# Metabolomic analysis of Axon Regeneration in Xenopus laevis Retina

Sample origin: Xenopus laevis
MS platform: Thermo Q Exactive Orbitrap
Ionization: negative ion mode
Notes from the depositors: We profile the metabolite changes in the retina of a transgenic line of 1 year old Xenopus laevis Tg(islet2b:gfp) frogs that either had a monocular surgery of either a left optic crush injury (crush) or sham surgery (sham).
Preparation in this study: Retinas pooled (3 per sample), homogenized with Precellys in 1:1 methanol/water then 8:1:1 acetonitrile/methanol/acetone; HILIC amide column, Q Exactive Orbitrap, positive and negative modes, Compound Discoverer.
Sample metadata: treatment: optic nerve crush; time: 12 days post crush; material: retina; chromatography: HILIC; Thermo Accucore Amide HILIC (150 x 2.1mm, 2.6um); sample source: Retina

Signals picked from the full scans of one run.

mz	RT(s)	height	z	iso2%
216.8300	59	1.3e4	-	-
156.8726	59	1.3e4	-	-
269.9867	59	1.3e4	-	-
194.9238	59	1.2e4	-	-
296.9976	59	1.2e4	-	-
250.8002	59	1.2e4	-	-
308.7696	59	1.2e4	-	-
110.9326	59	1.1e4	-	-
91.0063	59	1.1e4	-	-
261.1440	59	1.1e4	-	-
132.9074	59	1.1e4	-	-
91.0091	59	1.1e4	-	-
486.0688	59	9.6e3	-	-
335.7379	59	9.5e3	-	-
144.9423	59	9.4e3	-	-
318.7241	59	9.4e3	-	-
423.2227	59	9.1e3	-	-
387.2308	59	9.1e3	-	-
201.8214	59	9.0e3	-	-
220.0975	59	9.0e3	-	-
387.0262	59	8.9e3	-	-
91.0101	59	8.6e3	-	-
212.8816	59	8.3e3	-	-
89.0231	59	8.3e3	-	-
162.9024	59	7.8e3	-	-
200.9130	59	7.5e3	-	-
102.9476	59	7.4e3	-	-
228.8295	59	7.4e3	-	-
94.0035	59	7.0e3	-	-
311.9557	59	6.9e3	-	-
235.8247	59	6.8e3	-	-
109.9817	59	6.7e3	-	-
158.0714	59	6.3e3	-	-
169.8343	59	6.1e3	-	-
87.7131	59	5.8e3	-	-
162.8653	60	1.0e4	-	-
87.7098	61	8.0e3	-	-
157.8703	62	2.7e5	-	-
391.1892	62	1.8e5	-	-
172.0914	62	7.3e4	-	-
172.0832	62	6.2e4	-	-
339.2331	62	5.6e4	-	-
172.0923	62	2.9e4	-	-
433.2359	62	2.0e4	-	-
180.8117	62	1.9e4	-	-
172.0805	62	1.7e4	-	-
159.8660	62	1.5e4	-	-
178.9036	62	1.2e4	-	-
253.7726	62	1.2e4	-	-
405.2048	62	1.2e4	-	-
87.7087	62	1.1e4	-	-
87.7063	62	1.1e4	-	-
192.9322	62	8.5e3	-	-
187.8621	62	5.9e3	-	-
107.9926	63	4.8e4	-	-
138.0046	65	2.9e4	-	-
134.8612	65	2.2e4	-	-
789.3578	66	7.4e3	-	-
173.0843	67	7.5e4	-	-
144.9908	68	9.0e4	1	-
82.9706	69	1.8e5	-	-
107.9926	69	6.3e4	-	-
171.8312	69	9.3e3	-	-
163.9848	69	7.3e3	-	-
138.0046	70	3.3e4	-	-
144.9909	71	8.1e4	1	-
172.0975	71	1.4e4	-	-
172.1486	71	1.1e4	-	-
182.8738	71	8.8e3	-	-
296.9814	71	5.1e3	-	-
173.0845	73	2.7e5	1	-
125.8993	73	2.7e5	1	31
189.8576	73	2.5e5	-	-
180.9725	73	2.5e5	-	-
421.2269	73	2.3e5	-	-
170.8703	73	2.2e5	-	-
178.8798	73	2.0e5	-	-
146.9378	73	1.9e5	-	-
305.9636	73	1.8e5	1	87
164.0041	73	1.7e5	-	-
125.8981	73	1.7e5	1	48
148.0066	73	1.7e5	-	-
246.8051	73	1.5e5	1	-
128.9586	73	1.5e5	-	-
345.1837	73	1.4e5	1	-
381.1606	73	1.4e5	1	25
248.9607	73	1.3e5	-	-
191.0000	73	1.3e5	-	-
178.8149	73	1.3e5	-	-
172.8672	73	1.2e5	-	-
186.0014	73	1.2e5	-	-
189.9311	73	1.1e5	-	-
135.9701	73	1.1e5	-	-
129.9749	73	9.7e4	-	-
260.1407	73	9.1e4	1	-
107.9927	73	9.0e4	-	-
312.7315	73	9.0e4	1	87
176.8167	73	9.0e4	-	-
235.9260	73	8.6e4	-	-
144.8940	73	8.2e4	-	-
